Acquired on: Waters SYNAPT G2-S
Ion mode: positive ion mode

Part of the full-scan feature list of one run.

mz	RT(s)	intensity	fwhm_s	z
215.107	156	8.4e2	37	-
301.121	160	3.5e3	62	-
411.127	160	3.4e3	17	-
289.111	160	3.3e3	12	-
107.086	160	3.0e3	46	-
235.108	160	1.6e3	22	-
298.071	160	1.5e3	32	-
351.142	160	1.2e3	49	-
237.111	160	1.1e3	74	-
221.117	160	1.0e3	66	-
341.122	160	9.2e2	40	-
465.173	160	7.0e2	20	-
119.086	165	3.4e3	54	-
242.080	165	2.9e3	37	-
399.164	165	2.6e3	22	-
302.102	165	2.2e3	58	-
371.132	165	2.1e3	54	-
223.133	165	1.7e3	25	-
451.158	165	1.3e3	40	-
435.127	165	1.1e3	22	-
133.065	168	3.2e3	61	-
163.112	168	2.1e3	29	-
173.097	168	2.0e3	29	-
161.133	168	1.3e3	49	-
201.164	168	1.2e3	17	-
231.101	173	2.2e3	37	-
403.103	173	9.7e2	24	-
315.126	176	3.6e3	24	-
249.111	176	3.3e3	69	-
307.116	176	3.1e3	25	-
201.124	176	2.2e3	29	-
297.112	176	2.1e3	29	-
337.161	176	1.4e3	37	-
235.096	180	2.2e3	45	-
175.076	180	1.7e3	37	-
396.168	180	1.6e3	15	-
155.086	180	5.4e2	25	-
359.132	185	2.7e3	24	-
419.129	185	2.3e3	29	-
261.074	185	2.1e3	54	-
173.133	185	1.4e3	20	-
415.099	185	1.3e3	25	-
409.147	185	1.2e3	57	-
323.146	185	1.2e3	37	-
339.178	185	1.0e3	25	-
297.168	185	8.8e2	28	-
391.139	185	6.7e2	40	-
201.092	185	6.5e2	44	-
453.210	188	3.5e3	45	1
388.233	188	2.7e3	32	-
195.113	188	2.4e3	33	-
463.120	188	1.7e3	25	-
467.150	188	1.7e3	29	-
317.157	188	1.2e3	28	-
302.140	188	1.0e3	37	-
207.113	188	7.5e2	32	-
331.137	193	3.4e3	32	-
286.108	193	3.1e3	13	-
323.158	193	2.9e3	32	-
141.070	193	2.6e3	24	-
123.081	193	2.4e3	28	-
411.164	193	1.8e3	25	-
332.150	193	1.6e3	45	-
265.143	193	1.4e3	21	-
467.156	193	7.9e2	57	-
233.154	193	7.0e2	60	-
215.142	193	6.2e2	32	-
201.956	193	6.0e2	121	-
191.940	193	5.7e2	28	-
417.081	193	4.4e2	37	-
449.176	197	3.4e3	20	-
217.085	197	3.1e3	20	-
248.090	197	2.8e3	24	-
260.090	197	2.7e3	17	-
353.122	197	1.3e3	28	-
337.165	197	1.0e3	32	-
144.993	197	5.8e2	62	-
223.908	197	5.6e2	45	-
146.060	201	2.9e3	28	-
374.254	201	2.8e3	28	-
195.066	201	2.1e3	25	-
273.168	201	2.1e3	20	-
301.079	201	2.1e3	24	-
253.105	201	1.9e3	24	-
279.121	201	1.6e3	24	-
155.107	201	9.6e2	28	-
301.106	201	7.5e2	65	-
437.141	205	1.9e3	32	-
277.105	205	1.4e3	32	-
259.095	205	1.1e3	17	-
287.091	205	1.1e3	20	-
431.188	205	1.0e3	28	-
136.932	205	9.4e2	174	-
333.131	205	7.7e2	32	-
153.055	205	7.1e2	24	-
275.093	205	6.4e2	33	-
153.128	205	5.6e2	20	-
219.174	205	5.6e2	40	-
140.069	208	1.9e3	97	-
269.138	208	1.7e3	20	-
